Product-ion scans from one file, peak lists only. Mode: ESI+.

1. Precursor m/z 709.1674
picco 210.081: 100; picco 211.084: 7; picco 232.063: 63; picco 233.066: 5; picco 441.137: 30

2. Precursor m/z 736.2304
picco 232.063: 100; picco 233.066: 7; picco 441.137: 48

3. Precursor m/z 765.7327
picco 58.066: 4; picco 102.128: 19; picco 116.072: 14; picco 118.087: 9; picco 143.082: 14; picco 235.063: 9;
picco 248.036: 100; picco 249.040: 6; picco 250.035: 8; picco 254.045: 20; picco 365.109: 4; picco 463.119: 25;
picco 485.102: 3; picco 527.164: 12; picco 672.192: 5; picco 689.216: 5

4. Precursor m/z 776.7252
picco 232.063: 100; picco 233.066: 7

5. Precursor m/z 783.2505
picco 232.063: 100; picco 233.066: 7

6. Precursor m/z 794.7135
picco 232.063: 100; picco 233.066: 7

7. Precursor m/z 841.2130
picco 232.063: 100; picco 233.066: 7

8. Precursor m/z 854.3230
picco 210.081: 100; picco 211.084: 8; picco 232.063: 35; picco 441.137: 17

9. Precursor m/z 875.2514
picco 210.081: 100; picco 211.084: 8; picco 232.063: 35; picco 441.137: 17

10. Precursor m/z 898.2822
picco 59.050: 3; picco 70.066: 3; picco 88.076: 3; picco 232.063: 100; picco 233.066: 7

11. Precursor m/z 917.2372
picco 102.128: 19; picco 116.072: 14; picco 118.087: 9; picco 143.082: 14; picco 248.036: 100; picco 249.040: 6;
picco 250.035: 8; picco 254.045: 20; picco 365.109: 4; picco 463.119: 25; picco 485.102: 3; picco 527.164: 12;
picco 672.192: 5; picco 689.216: 5

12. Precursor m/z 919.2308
picco 232.063: 100; picco 233.066: 7

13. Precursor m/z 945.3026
picco 232.063: 100; picco 233.066: 7

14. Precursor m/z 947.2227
picco 102.128: 19; picco 116.072: 14; picco 118.087: 9; picco 143.082: 14; picco 248.036: 100; picco 249.040: 6;
picco 250.035: 8; picco 254.045: 20; picco 365.109: 4; picco 463.119: 25; picco 485.102: 3; picco 527.164: 12;
picco 672.192: 5; picco 689.216: 5

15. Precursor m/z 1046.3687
picco 210.081: 100; picco 211.083: 8; picco 232.063: 33; picco 441.137: 17

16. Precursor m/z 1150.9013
picco 210.081: 100; picco 211.083: 8; picco 232.063: 33; picco 441.137: 17

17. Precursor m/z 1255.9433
picco 210.081: 100; picco 211.083: 8; picco 441.137: 17

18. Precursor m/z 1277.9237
picco 210.081: 100; picco 211.083: 8; picco 232.063: 33; picco 441.137: 17

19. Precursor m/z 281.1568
picco 66.020: 5; picco 68.983: 17; picco 70.066: 8; picco 84.082: 29; picco 84.960: 100; picco 89.061: 3;
picco 110.072: 3; picco 155.902: 19; picco 185.913: 8; picco 229.906: 14

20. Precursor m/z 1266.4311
picco 210.081: 100; picco 211.083: 8; picco 232.063: 33; picco 441.137: 17

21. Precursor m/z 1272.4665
picco 210.081: 100; picco 211.083: 8; picco 232.063: 33; picco 441.137: 16

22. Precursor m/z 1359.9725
picco 210.081: 100; picco 211.083: 8; picco 232.063: 33; picco 441.137: 17

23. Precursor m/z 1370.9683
picco 210.081: 100; picco 211.083: 8; picco 232.063: 33; picco 441.137: 17

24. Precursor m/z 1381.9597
picco 210.081: 100; picco 211.083: 8; picco 232.063: 33; picco 441.137: 16

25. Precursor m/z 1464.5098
picco 210.081: 100; picco 211.083: 8; picco 232.063: 33; picco 441.137: 16

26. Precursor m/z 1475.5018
picco 210.081: 100; picco 211.083: 8; picco 232.063: 33; picco 441.137: 17

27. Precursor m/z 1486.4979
picco 210.081: 100; picco 211.083: 8; picco 232.063: 33; picco 441.137: 16

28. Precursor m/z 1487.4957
picco 210.081: 100; picco 211.083: 8; picco 232.063: 33; picco 441.137: 16

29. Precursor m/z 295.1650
picco 66.020: 5; picco 68.983: 17; picco 70.066: 8; picco 84.082: 29; picco 84.960: 100; picco 110.072: 3;
picco 155.902: 19; picco 185.913: 8; picco 229.906: 14

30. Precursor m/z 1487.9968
picco 210.081: 100; picco 211.083: 8; picco 232.063: 33; picco 441.137: 16
